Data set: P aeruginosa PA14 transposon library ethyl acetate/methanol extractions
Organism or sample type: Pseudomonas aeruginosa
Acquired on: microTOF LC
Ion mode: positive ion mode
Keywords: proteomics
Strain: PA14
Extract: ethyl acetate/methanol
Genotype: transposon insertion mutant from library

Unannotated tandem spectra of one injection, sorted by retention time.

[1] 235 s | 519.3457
[158.069, 2];[159.068, 4];[160.068, 3];[172.078, 5];[175.067, 3];[185.090, 3];[223.064, 3];[224.074, 2];[229.130, 3];[242.162, 2];
[258.155, 10];[259.153, 2];[260.165, 100];[261.166, 28];[265.180, 3];[283.140, 2];[298.134, 2];[447.072, 3]

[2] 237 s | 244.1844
[120.045, 2];[130.068, 5];[145.051, 1];[146.065, 2];[158.062, 5];[159.071, 100];[160.075, 9];[172.078, 42];[173.085, 8];[175.062, 2];
[177.044, 1];[184.077, 8];[185.086, 3];[186.069, 3];[200.104, 1];[202.089, 1];[242.156, 5]

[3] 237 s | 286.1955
[158.064, 37];[159.068, 100];[160.075, 19];[162.062, 51];[172.079, 57];[174.060, 16];[175.063, 54];[176.071, 22];[183.071, 24];[184.076, 81];
[185.085, 15];[186.093, 41];[188.073, 50];[189.079, 15];[198.093, 90];[200.071, 15];[226.120, 19];[284.201, 24]

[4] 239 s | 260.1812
[130.067, 4];[146.062, 13];[147.070, 18];[148.073, 2];[158.061, 6];[159.071, 40];[160.074, 4];[162.057, 9];[172.078, 11];[173.083, 4];
[174.062, 2];[175.066, 100];[176.069, 12];[186.093, 11];[188.073, 14];[189.079, 5];[200.110, 3];[214.125, 2]

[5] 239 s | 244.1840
[120.045, 7];[130.066, 4];[156.064, 2];[158.066, 4];[159.070, 100];[160.074, 14];[161.072, 3];[162.061, 2];[172.077, 27];[173.088, 3];
[175.063, 4];[184.080, 5];[185.082, 2];[186.059, 12];[199.099, 2];[201.073, 2];[202.084, 2];[228.071, 2]

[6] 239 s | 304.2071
[69.070, 5];[130.064, 5];[146.055, 6];[158.060, 8];[159.069, 21];[160.073, 6];[172.074, 9];[174.062, 6];[175.063, 10];[176.073, 14];
[184.074, 7];[185.090, 8];[186.061, 6];[188.071, 5];[198.091, 18];[199.092, 5];[286.181, 100];[287.190, 21]

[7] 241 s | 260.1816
[130.068, 5];[144.048, 3];[146.062, 11];[147.070, 12];[158.063, 15];[159.071, 100];[160.074, 10];[162.058, 20];[172.078, 31];[173.084, 7];
[175.066, 73];[176.070, 13];[186.094, 32];[187.096, 4];[188.074, 13];[189.078, 3];[200.109, 4];[214.125, 3]

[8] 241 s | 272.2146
[158.057, 5];[159.071, 99];[160.074, 8];[161.081, 6];[162.070, 3];[168.082, 6];[172.078, 60];[173.083, 16];[174.059, 3];[175.069, 10];
[183.072, 4];[184.077, 61];[185.084, 36];[186.092, 7];[188.075, 4];[214.125, 6];[215.130, 3];[270.187, 100]

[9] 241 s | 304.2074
[127.058, 4];[132.049, 5];[144.043, 3];[146.059, 8];[158.061, 13];[159.070, 17];[160.078, 5];[171.071, 5];[174.054, 4];[175.068, 25];
[176.068, 12];[183.070, 5];[184.077, 13];[186.063, 4];[198.095, 18];[228.109, 4];[286.180, 100];[287.184, 21]

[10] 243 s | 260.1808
[130.066, 5];[144.046, 4];[146.064, 6];[147.071, 12];[158.063, 14];[159.072, 100];[160.074, 9];[162.058, 18];[172.078, 26];[173.082, 5];
[175.066, 59];[176.070, 11];[186.094, 26];[187.095, 4];[188.074, 9];[200.108, 5];[214.124, 4];[258.156, 3]

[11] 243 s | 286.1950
[128.052, 20];[146.062, 17];[159.071, 81];[160.075, 22];[162.055, 45];[172.077, 65];[174.057, 27];[175.067, 68];[176.074, 26];[184.079, 35];
[186.066, 20];[198.094, 100];[199.095, 24];[200.099, 25];[201.083, 18];[202.085, 27];[212.109, 20];[270.181, 22]

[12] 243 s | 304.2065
[132.049, 6];[146.059, 14];[158.062, 10];[159.068, 21];[160.079, 8];[174.060, 7];[175.067, 55];[176.077, 18];[186.059, 20];[188.077, 8];
[198.066, 6];[200.077, 8];[201.072, 20];[256.170, 10];[284.196, 9];[286.180, 100];[287.188, 38];[302.171, 25]

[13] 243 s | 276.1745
[146.067, 11];[147.070, 27];[158.062, 13];[159.068, 39];[160.072, 20];[170.069, 8];[173.088, 8];[175.065, 96];[176.071, 8];[178.054, 10];
[186.093, 15];[188.073, 29];[189.075, 9];[200.104, 13];[214.122, 12];[228.138, 10];[273.210, 14];[274.183, 100]

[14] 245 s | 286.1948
[146.060, 14];[147.070, 14];[158.062, 57];[159.069, 92];[160.077, 29];[162.058, 48];[172.079, 42];[175.064, 87];[176.073, 14];[183.065, 18];
[184.077, 100];[185.085, 20];[186.082, 45];[188.071, 15];[198.092, 64];[199.097, 26];[212.111, 34];[240.138, 14]

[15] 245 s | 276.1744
[131.073, 5];[132.042, 8];[146.064, 14];[147.069, 12];[159.070, 41];[160.072, 11];[162.062, 19];[172.077, 16];[174.059, 7];[175.064, 99];
[178.053, 15];[186.096, 21];[188.072, 26];[189.081, 8];[202.089, 16];[217.107, 7];[273.212, 7];[274.184, 100]

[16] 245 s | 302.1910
[146.077, 11];[158.061, 13];[159.065, 33];[173.077, 12];[174.057, 18];[175.067, 46];[184.086, 10];[186.063, 35];[186.986, 11];[188.072, 9];
[189.075, 13];[198.093, 8];[202.073, 16];[212.112, 11];[228.109, 19];[256.176, 9];[286.191, 100];[300.196, 18]

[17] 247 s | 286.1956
[147.068, 18];[158.064, 16];[159.070, 95];[162.056, 31];[172.076, 29];[174.055, 15];[175.066, 100];[176.073, 29];[183.069, 17];[184.076, 77];
[185.084, 27];[186.070, 23];[187.064, 11];[188.074, 32];[198.095, 64];[212.112, 14];[226.123, 13];[240.143, 11]

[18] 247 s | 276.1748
[132.049, 7];[147.067, 9];[158.063, 5];[159.072, 11];[162.058, 14];[173.083, 5];[174.063, 4];[175.064, 61];[176.070, 9];[178.051, 8];
[186.090, 8];[188.073, 13];[202.092, 10];[203.094, 4];[207.037, 5];[256.166, 6];[273.208, 8];[274.185, 100]

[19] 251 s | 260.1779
[130.068, 1];[133.056, 2];[146.063, 13];[147.072, 21];[148.074, 2];[162.058, 1];[174.058, 2];[175.067, 100];[176.071, 10];[188.075, 17];
[189.080, 4];[202.089, 1]

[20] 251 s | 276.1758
[98.087, 4];[146.064, 6];[147.072, 6];[148.061, 3];[159.069, 16];[160.073, 5];[162.056, 6];[172.078, 3];[173.083, 5];[174.062, 4];
[175.067, 43];[176.067, 6];[188.074, 10];[189.081, 6];[202.087, 13];[228.148, 2];[273.201, 6];[274.184, 100]

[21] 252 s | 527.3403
[159.073, 9];[186.098, 4];[203.176, 4];[211.134, 4];[213.107, 3];[260.167, 28];[261.179, 2];[270.189, 100];[271.198, 8];[272.205, 14];
[273.208, 2];[274.193, 3];[276.180, 3];[284.171, 3];[313.155, 2];[358.206, 2];[381.275, 3];[487.320, 3]

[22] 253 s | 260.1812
[130.069, 1];[133.056, 2];[146.063, 13];[147.071, 15];[148.076, 1];[162.059, 1];[172.078, 1];[174.058, 2];[175.067, 100];[176.070, 10];
[186.058, 2];[188.074, 13];[189.079, 4];[202.090, 1]

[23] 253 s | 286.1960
[146.060, 28];[158.062, 36];[159.070, 78];[162.058, 28];[172.079, 62];[174.058, 21];[175.065, 70];[176.074, 15];[183.072, 32];[184.079, 72];
[185.085, 22];[186.071, 19];[188.073, 34];[198.094, 100];[199.098, 25];[212.110, 16];[226.125, 14];[240.142, 17]

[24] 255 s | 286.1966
[158.062, 33];[159.070, 87];[162.057, 18];[172.078, 39];[174.059, 17];[175.065, 42];[176.071, 14];[183.073, 25];[184.078, 76];[185.084, 23];
[186.069, 15];[188.071, 21];[198.094, 100];[199.099, 22];[200.078, 12];[202.088, 11];[212.107, 15];[240.140, 15]

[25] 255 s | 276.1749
[146.061, 9];[147.069, 7];[148.072, 3];[158.062, 3];[159.071, 19];[160.073, 7];[162.057, 5];[173.083, 3];[175.066, 100];[176.069, 9];
[178.052, 4];[186.093, 7];[188.072, 16];[189.079, 5];[202.089, 13];[203.090, 3];[273.204, 6];[274.184, 100]

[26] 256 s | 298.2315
[112.974, 13];[130.065, 14];[146.055, 14];[159.078, 52];[160.078, 31];[172.079, 100];[173.083, 28];[184.076, 12];[188.077, 28];[198.095, 16];
[200.117, 13];[201.978, 15];[202.087, 16];[212.121, 17];[224.113, 12];[240.104, 14];[258.190, 12];[296.219, 20]

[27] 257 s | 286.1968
[146.062, 13];[158.063, 25];[159.071, 74];[160.077, 16];[162.058, 13];[172.079, 27];[175.065, 32];[176.073, 9];[183.070, 30];[184.078, 91];
[185.083, 25];[186.066, 21];[188.073, 14];[198.095, 100];[199.098, 20];[212.109, 19];[226.127, 11];[240.141, 13]

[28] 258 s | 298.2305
[81.071, 24];[91.054, 18];[145.055, 19];[158.062, 20];[159.070, 88];[160.079, 28];[172.082, 100];[173.081, 24];[174.057, 18];[186.094, 20];
[187.091, 16];[188.071, 18];[198.093, 42];[199.099, 23];[202.985, 20];[210.095, 63];[239.137, 17];[296.199, 43]

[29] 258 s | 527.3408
[172.078, 9];[185.082, 10];[196.071, 7];[211.141, 19];[235.132, 7];[239.097, 7];[258.150, 14];[259.166, 10];[260.186, 11];[261.179, 11];
[269.150, 7];[270.186, 100];[272.201, 44];[276.169, 9];[286.200, 15];[357.182, 8];[381.251, 17];[503.606, 9]

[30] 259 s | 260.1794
[104.052, 1];[119.074, 1];[146.063, 18];[147.070, 16];[159.067, 2];[162.060, 2];[174.057, 7];[175.066, 100];[176.068, 15];[177.077, 2];
[186.058, 88];[187.059, 13];[188.073, 18];[189.077, 6];[200.074, 6];[201.078, 5];[202.088, 5];[258.151, 72]
